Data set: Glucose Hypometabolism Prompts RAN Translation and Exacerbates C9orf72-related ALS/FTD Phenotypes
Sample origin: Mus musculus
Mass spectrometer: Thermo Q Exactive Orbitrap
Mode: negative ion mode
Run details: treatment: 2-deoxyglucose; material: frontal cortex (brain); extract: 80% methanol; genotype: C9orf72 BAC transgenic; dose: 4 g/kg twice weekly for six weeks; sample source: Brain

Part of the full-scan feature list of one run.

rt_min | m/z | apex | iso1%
0.43 | 89.024 | 1.1e6 | -
0.57 | 89.024 | 1.0e6 | -
0.82 | 88.004 | 4.6e5 | -
0.93 | 89.024 | 9.5e5 | -
1.32 | 89.024 | 1.0e6 | -
1.32 | 88.004 | 5.0e5 | -
1.61 | 89.024 | 9.5e5 | -
1.61 | 88.004 | 4.8e5 | -
1.91 | 89.024 | 9.0e5 | -
2.15 | 168.989 | 4.9e6 | 3
2.15 | 212.979 | 4.3e6 | 5
2.54 | 89.024 | 8.8e5 | -
2.63 | 121.029 | 9.8e5 | 8
2.66 | 89.024 | 9.2e5 | -
2.79 | 239.033 | 4.8e5 | 8
2.81 | 143.108 | 2.6e6 | 8
2.83 | 138.020 | 4.3e5 | 7
2.88 | 514.284 | 2.7e6 | 30
2.88 | 171.103 | 9.6e5 | 9
3.12 | 113.989 | 8.9e5 | -
3.14 | 211.010 | 1.9e6 | 7
3.16 | 89.024 | 9.7e5 | -
3.16 | 114.990 | 4.2e5 | -
3.23 | 155.002 | 8.2e5 | -
3.23 | 88.004 | 5.4e5 | -
3.25 | 113.017 | 6.8e5 | -
3.25 | 112.953 | 6.1e5 | -
3.27 | 112.982 | 1.3e6 | -
3.27 | 112.991 | 5.2e5 | -
3.29 | 174.986 | 8.6e5 | 4
3.31 | 112.986 | 1.6e8 | 2
3.31 | 226.978 | 6.2e6 | 4
3.31 | 248.960 | 7.0e5 | 4
3.31 | 194.989 | 4.9e5 | 3
3.38 | 112.954 | 7.7e5 | -
3.54 | 118.904 | 4.1e5 | -
3.54 | 116.907 | 4.0e5 | -
3.61 | 88.004 | 4.5e5 | -
3.67 | 89.024 | 9.0e5 | -
3.72 | 137.024 | 7.7e5 | 8
3.88 | 88.004 | 4.6e5 | -
4.12 | 89.024 | 8.5e5 | -
4.12 | 88.004 | 4.7e5 | -
4.15 | 131.071 | 1.1e6 | 7
4.15 | 155.002 | 7.6e5 | -
4.35 | 89.024 | 8.1e5 | -
4.49 | 88.004 | 4.8e5 | -
4.53 | 155.002 | 7.5e5 | -
4.62 | 88.004 | 4.9e5 | -
4.64 | 89.024 | 8.5e5 | -
4.69 | 111.020 | 8.6e6 | 5
4.73 | 117.019 | 4.2e5 | -
4.75 | 205.072 | 1.1e6 | 10
4.82 | 89.024 | 8.6e5 | -
4.84 | 233.103 | 2.9e6 | 11
4.88 | 89.024 | 8.6e5 | -
4.97 | 155.002 | 8.0e5 | -
5.04 | 89.024 | 9.3e5 | -
5.10 | 155.002 | 8.2e5 | -
5.12 | 112.986 | 2.2e6 | -
5.18 | 89.024 | 1.0e6 | -
5.18 | 88.004 | 5.5e5 | -
5.18 | 116.072 | 3.9e5 | -
5.20 | 190.054 | 2.3e6 | 7
5.22 | 457.151 | 4.1e5 | 16
5.24 | 326.111 | 6.1e7 | 13
5.24 | 134.047 | 2.1e7 | 5
5.24 | 266.089 | 1.1e7 | 10
5.24 | 302.066 | 7.5e6 | 11
5.24 | 541.172 | 4.8e6 | 23
5.24 | 141.017 | 4.2e6 | -
5.24 | 329.085 | 2.5e6 | 11
5.24 | 533.186 | 1.8e6 | 22
5.24 | 540.176 | 1.1e6 | -
5.24 | 121.029 | 7.2e5 | 10
5.24 | 117.019 | 4.6e5 | -
5.28 | 155.002 | 8.9e5 | -
5.28 | 348.092 | 5.4e5 | 16
5.31 | 117.056 | 1.8e6 | 6
5.38 | 88.004 | 5.4e5 | -
5.65 | 112.052 | 5.3e6 | 5
5.84 | 89.024 | 1.0e6 | -
5.84 | 88.004 | 5.0e5 | -
5.93 | 279.039 | 4.5e6 | 10
5.93 | 303.083 | 3.9e6 | 12
5.93 | 306.058 | 2.7e6 | 10
5.93 | 111.020 | 9.8e5 | 5
5.93 | 487.132 | 6.4e5 | 21
5.93 | 325.065 | 6.2e5 | 12
5.93 | 495.118 | 4.5e5 | 22
5.95 | 243.062 | 1.5e7 | 10
6.03 | 378.061 | 5.8e5 | 13
6.05 | 133.992 | 2.2e6 | 3
6.05 | 267.048 | 1.4e6 | 8
6.08 | 137.036 | 9.0e5 | 7
6.10 | 303.025 | 6.2e5 | 8
6.12 | 151.061 | 1.1e6 | 5
6.12 | 330.044 | 4.7e5 | 8
6.22 | 135.031 | 2.2e7 | 6
6.22 | 293.052 | 1.4e6 | 11
6.29 | 89.024 | 1.1e6 | -
6.29 | 102.020 | 7.1e5 | 4
6.31 | 217.034 | 5.3e5 | -
6.35 | 208.986 | 1.1e6 | 6
6.35 | 172.958 | 5.4e5 | -
6.37 | 155.002 | 1.3e6 | -
6.37 | 89.024 | 1.2e6 | -
6.37 | 96.970 | 6.9e5 | -
6.37 | 117.019 | 5.3e5 | -
6.37 | 88.004 | 5.3e5 | -
6.55 | 115.040 | 5.3e5 | -
6.57 | 88.004 | 5.2e5 | -
6.59 | 164.072 | 6.6e6 | 10
6.63 | 164.986 | 1.8e6 | 5
6.63 | 149.057 | 4.3e5 | 4
6.63 | 236.005 | 3.8e5 | -
6.65 | 103.040 | 7.3e5 | 5
6.65 | 296.617 | 3.9e5 | 36
6.67 | 368.169 | 7.3e5 | 14
6.78 | 263.111 | 6.4e6 | 7
6.78 | 239.066 | 3.9e6 | 5
6.78 | 266.085 | 2.5e6 | 5
6.78 | 203.090 | 1.9e6 | 6
6.78 | 87.009 | 7.1e5 | -
6.78 | 143.057 | 5.6e5 | 4
6.78 | 88.004 | 5.3e5 | -
6.78 | 334.184 | 4.2e5 | 13
6.80 | 130.087 | 1.1e7 | 0
6.80 | 131.091 | 7.2e5 | 3
6.86 | 393.131 | 4.2e5 | 13
6.88 | 87.009 | 1.4e6 | -
6.90 | 189.034 | 1.4e6 | -
6.90 | 226.996 | 9.2e5 | 7
6.92 | 254.015 | 6.3e5 | 8
6.92 | 471.170 | 4.5e5 | 19
6.94 | 118.918 | 5.8e5 | -
6.96 | 132.012 | 1.1e6 | 4
7.02 | 535.154 | 1.1e6 | 27
7.02 | 486.184 | 8.7e5 | 21
7.02 | 303.050 | 8.4e5 | 11
7.02 | 349.076 | 6.0e5 | 13
7.02 | 437.214 | 5.8e5 | 23
7.02 | 392.120 | 5.7e5 | 21
7.02 | 180.034 | 4.7e5 | 5
7.02 | 410.130 | 4.4e5 | 19
7.04 | 110.976 | 3.8e6 | 1
7.04 | 71.025 | 2.3e6 | -
7.06 | 309.113 | 9.2e5 | 11
7.06 | 322.077 | 8.4e5 | 10
7.08 | 218.103 | 4.5e7 | 10
7.08 | 267.073 | 2.7e7 | 11
7.08 | 399.138 | 5.5e6 | 15
7.08 | 350.168 | 2.4e6 | 12
7.08 | 88.040 | 4.1e5 | -
7.10 | 117.019 | 5.7e5 | -
7.12 | 191.008 | 4.1e5 | -
7.14 | 71.025 | 8.2e6 | 2
7.14 | 148.073 | 4.8e5 | -
7.14 | 201.025 | 4.7e5 | -
7.16 | 191.079 | 1.2e8 | 5
7.16 | 131.057 | 2.6e7 | 0
7.16 | 167.034 | 2.1e6 | 4
7.16 | 132.061 | 8.4e5 | 15
7.18 | 71.025 | 8.0e6 | 2
7.18 | 192.076 | 1.6e6 | 4
7.18 | 132.054 | 3.8e5 | -
7.20 | 217.003 | 1.7e6 | 7
7.24 | 292.126 | 1.4e6 | 9
7.24 | 160.061 | 1.2e6 | 7
7.26 | 129.019 | 2.1e6 | 6
7.26 | 147.030 | 7.0e5 | -
7.26 | 203.104 | 4.1e5 | 9
7.28 | 142.998 | 8.0e5 | 5
7.28 | 130.051 | 7.9e5 | -
7.30 | 112.988 | 5.5e5 | 5
7.32 | 141.017 | 4.1e6 | -
7.32 | 221.089 | 1.7e6 | 6
7.32 | 197.045 | 1.2e6 | 5
7.32 | 99.009 | 6.8e5 | -
7.34 | 173.009 | 2.2e6 | 7
7.34 | 233.030 | 1.7e6 | 9
7.34 | 82.954 | 1.0e6 | -
7.34 | 311.099 | 1.0e6 | 7
7.34 | 190.036 | 6.8e5 | 9
7.34 | 111.009 | 6.0e5 | -
7.34 | 208.986 | 5.2e5 | 8
7.36 | 335.143 | 3.0e6 | 8
7.36 | 275.122 | 9.9e5 | 8
7.40 | 166.018 | 3.8e6 | 4
7.40 | 82.954 | 1.7e6 | -
7.47 | 84.951 | 6.6e5 | -
7.47 | 359.084 | 4.6e5 | 6
7.49 | 274.981 | 2.1e6 | 7
7.49 | 82.954 | 1.9e6 | -
7.49 | 256.971 | 4.2e5 | 6
7.51 | 242.078 | 8.2e5 | 10
7.53 | 203.083 | 9.6e5 | -
7.55 | 165.077 | 1.6e6 | 6
7.57 | 103.040 | 2.8e6 | 5
7.57 | 181.051 | 9.7e5 | 10
7.59 | 148.044 | 3.6e6 | 5
7.59 | 226.996 | 2.7e6 | 7
7.61 | 254.015 | 1.9e6 | 7
7.63 | 88.004 | 5.3e5 | -
7.63 | 236.005 | 4.8e5 | 9
7.65 | 89.024 | 1.5e6 | -
7.65 | 101.024 | 4.9e5 | -
7.68 | 243.062 | 3.9e5 | 10
7.70 | 71.025 | 4.8e5 | -
7.70 | 178.018 | 4.0e5 | 6
7.72 | 160.061 | 1.2e6 | 7
7.76 | 119.035 | 6.1e6 | -
7.78 | 89.024 | 1.4e7 | -
7.78 | 131.057 | 5.1e6 | 3
7.78 | 266.085 | 2.6e6 | -
7.78 | 239.066 | 2.5e6 | 5
7.78 | 407.187 | 1.8e6 | 9
7.78 | 71.025 | 8.0e5 | -
7.78 | 347.154 | 4.4e5 | -
7.80 | 263.111 | 5.0e7 | 8
7.80 | 203.090 | 1.6e7 | 6
7.80 | 143.057 | 1.2e7 | 4
7.80 | 467.208 | 2.4e6 | 15
7.80 | 264.108 | 9.2e5 | -
7.84 | 407.175 | 6.4e5 | 13
7.86 | 89.024 | 1.1e8 | 9
7.90 | 293.121 | 8.2e6 | 8
7.92 | 187.050 | 6.8e5 | -
7.94 | 188.045 | 4.3e6 | -
7.94 | 89.021 | 2.3e6 | -
7.95 | 89.026 | 1.1e7 | -
7.95 | 179.056 | 2.8e6 | 8
7.95 | 89.002 | 2.3e6 | 4
7.95 | 89.046 | 2.2e6 | 4
7.95 | 171.027 | 1.2e6 | -
7.95 | 201.038 | 6.7e5 | -
7.95 | 187.035 | 5.9e5 | -
7.95 | 187.033 | 4.9e5 | -
7.99 | 89.024 | 4.3e8 | 4
7.99 | 187.042 | 6.4e7 | -
7.99 | 186.045 | 1.7e7 | 6
7.99 | 221.012 | 1.7e6 | 5
7.99 | 87.009 | 9.7e5 | -
7.99 | 189.046 | 7.2e5 | 5
7.99 | 115.021 | 6.6e5 | -
7.99 | 125.001 | 6.0e5 | -
7.99 | 287.990 | 4.8e5 | -
7.99 | 247.013 | 4.6e5 | -
8.01 | 288.986 | 1.7e6 | -
8.03 | 89.047 | 2.1e6 | 5
8.03 | 88.910 | 4.3e5 | -
8.03 | 89.016 | 4.1e5 | -
8.05 | 270.975 | 8.2e5 | -
8.07 | 117.019 | 6.0e5 | -
8.09 | 89.024 | 3.7e8 | -
8.09 | 114.056 | 1.4e6 | -
8.11 | 116.072 | 4.9e6 | 6
8.11 | 101.024 | 5.4e5 | -
8.13 | 89.028 | 1.3e6 | -
8.13 | 365.154 | 9.5e5 | 9
8.13 | 247.057 | 5.0e5 | 11
8.15 | 175.025 | 9.4e5 | 10
8.15 | 89.046 | 7.7e5 | -
8.15 | 142.998 | 3.9e5 | -
8.17 | 275.122 | 1.9e6 | 7
8.17 | 282.084 | 9.1e5 | 11
8.17 | 338.118 | 7.4e5 | 7
8.17 | 611.272 | 4.5e5 | 23
8.19 | 335.143 | 8.6e6 | 9
8.19 | 114.056 | 3.0e6 | 6
8.19 | 215.090 | 1.0e6 | 7
8.19 | 311.099 | 7.2e5 | -
8.19 | 89.047 | 7.0e5 | -
8.23 | 129.019 | 1.5e6 | -
8.23 | 116.035 | 4.0e5 | -
8.25 | 89.024 | 1.3e8 | -
8.25 | 226.996 | 1.6e6 | 8
8.25 | 156.963 | 4.3e5 | -
8.27 | 151.061 | 1.2e6 | 6
8.27 | 217.083 | 9.5e5 | 10
8.27 | 222.135 | 8.3e5 | -
8.33 | 142.998 | 5.0e5 | 7
8.36 | 152.002 | 2.7e6 | 3
8.36 | 130.087 | 7.1e5 | -
8.38 | 151.026 | 1.4e7 | 5
8.38 | 141.017 | 4.2e6 | 5
8.38 | 320.062 | 1.8e6 | 12
8.38 | 280.069 | 6.6e5 | 10
8.40 | 128.035 | 1.2e7 | 6
8.40 | 302.052 | 8.6e5 | -
8.42 | 155.002 | 2.1e6 | -
8.42 | 352.125 | 4.8e5 | 17
8.44 | 87.009 | 6.8e5 | -
8.46 | 407.176 | 1.2e6 | 11
8.48 | 89.024 | 4.6e7 | -
8.48 | 155.010 | 9.8e5 | 6
8.48 | 214.022 | 8.0e5 | 6
8.48 | 111.020 | 5.8e5 | 5
8.50 | 235.954 | 4.7e5 | -
8.52 | 146.966 | 5.0e5 | -
8.54 | 220.119 | 1.0e6 | 9
8.54 | 105.019 | 8.1e5 | -
8.54 | 146.082 | 3.9e5 | 7
8.56 | 286.078 | 1.6e6 | 9
8.58 | 222.135 | 2.4e6 | 10
8.58 | 283.078 | 1.3e6 | 8
8.58 | 223.082 | 7.1e5 | 9
8.60 | 208.119 | 1.3e6 | 9
8.60 | 101.024 | 6.1e5 | -
8.60 | 187.072 | 4.9e5 | 8
8.66 | 89.024 | 3.7e7 | -
8.66 | 236.005 | 2.3e6 | 7
8.66 | 116.072 | 5.1e5 | -
8.66 | 253.031 | 4.8e5 | 9
8.68 | 254.015 | 8.2e6 | 7
8.68 | 146.966 | 1.6e6 | -
8.68 | 91.004 | 1.3e6 | -
8.68 | 105.019 | 1.3e6 | 4
8.72 | 202.987 | 6.4e5 | 6
8.74 | 180.067 | 2.4e6 | -
8.76 | 91.004 | 1.6e6 | 2
8.76 | 127.001 | 1.2e6 | -
8.76 | 235.954 | 6.9e5 | -
8.79 | 140.986 | 4.5e5 | -
8.83 | 146.046 | 1.2e6 | 6
8.89 | 142.999 | 3.9e5 | 6
8.93 | 226.996 | 1.9e6 | 7
8.93 | 203.020 | 1.0e6 | 7
8.95 | 185.022 | 2.4e6 | 4
8.95 | 117.019 | 6.3e5 | -
8.95 | 377.049 | 5.3e5 | 11
9.02 | 189.040 | 1.4e6 | 8
9.02 | 126.987 | 6.5e5 | -
9.06 | 317.018 | 1.5e6 | 7
9.08 | 124.991 | 1.5e7 | 2
9.08 | 298.957 | 9.5e5 | -
9.08 | 157.037 | 5.5e5 | 6
9.10 | 181.072 | 1.4e6 | 7
9.10 | 352.707 | 6.7e5 | -
9.10 | 88.004 | 5.9e5 | -
9.10 | 354.704 | 5.6e5 | 10
9.12 | 126.905 | 2.6e7 | -
9.14 | 130.087 | 6.8e5 | -
9.14 | 157.037 | 5.3e5 | -
9.19 | 308.984 | 6.7e5 | 7
9.19 | 75.009 | 4.6e5 | -
9.25 | 318.932 | 9.9e6 | 7
9.25 | 444.643 | 2.7e6 | -
9.25 | 446.640 | 1.5e6 | 13
9.25 | 378.848 | 9.7e5 | 15
9.25 | 316.739 | 5.3e5 | -
9.27 | 126.905 | 4.8e7 | -
9.27 | 359.896 | 4.4e5 | 5
9.29 | 300.870 | 3.0e6 | -
9.29 | 300.921 | 1.6e6 | 7
9.29 | 117.019 | 6.0e5 | -
9.29 | 317.948 | 4.2e5 | 17
9.31 | 366.989 | 8.4e5 | 8
9.31 | 215.838 | 4.1e5 | -
9.33 | 89.024 | 1.6e7 | -
9.33 | 188.905 | 2.6e6 | 1
9.40 | 117.019 | 6.2e5 | -
9.42 | 172.958 | 1.2e6 | -
9.44 | 152.996 | 1.6e6 | 4
9.46 | 88.040 | 8.8e5 | -
9.46 | 306.968 | 4.7e5 | 6
9.48 | 254.015 | 1.1e6 | 6
9.48 | 239.077 | 5.5e5 | 9
9.50 | 226.996 | 1.0e6 | -
9.50 | 179.056 | 9.9e5 | 7
9.50 | 196.028 | 8.8e5 | 5
9.52 | 132.030 | 1.5e6 | 6
9.52 | 87.009 | 5.1e5 | -
9.54 | 89.024 | 1.3e7 | -
9.54 | 119.035 | 6.4e6 | -
9.54 | 130.051 | 5.2e5 | 7
9.54 | 142.998 | 4.8e5 | -
9.56 | 316.116 | 9.9e6 | 11
9.56 | 242.080 | 1.8e6 | 7
9.56 | 181.029 | 9.0e5 | 6
9.56 | 239.115 | 6.7e5 | 11
9.56 | 252.066 | 5.4e5 | 7
9.58 | 343.051 | 4.4e5 | 10
9.60 | 387.165 | 3.5e6 | 13
9.62 | 149.045 | 8.4e5 | 5
9.62 | 304.079 | 4.8e5 | -
9.64 | 88.040 | 3.4e7 | 0
9.64 | 127.051 | 4.1e5 | -
9.66 | 130.062 | 7.4e7 | 0
9.66 | 261.131 | 6.0e6 | 9
9.66 | 131.065 | 3.4e6 | 2
9.66 | 392.201 | 2.2e6 | 12
9.68 | 105.019 | 2.0e6 | 4
9.68 | 131.059 | 7.9e5 | 5
9.68 | 654.340 | 6.2e5 | 26
9.70 | 88.040 | 3.4e7 | 0
9.70 | 212.065 | 6.4e5 | -
9.70 | 283.030 | 5.0e5 | -
9.70 | 130.067 | 4.8e5 | -
9.72 | 283.114 | 1.1e6 | 9
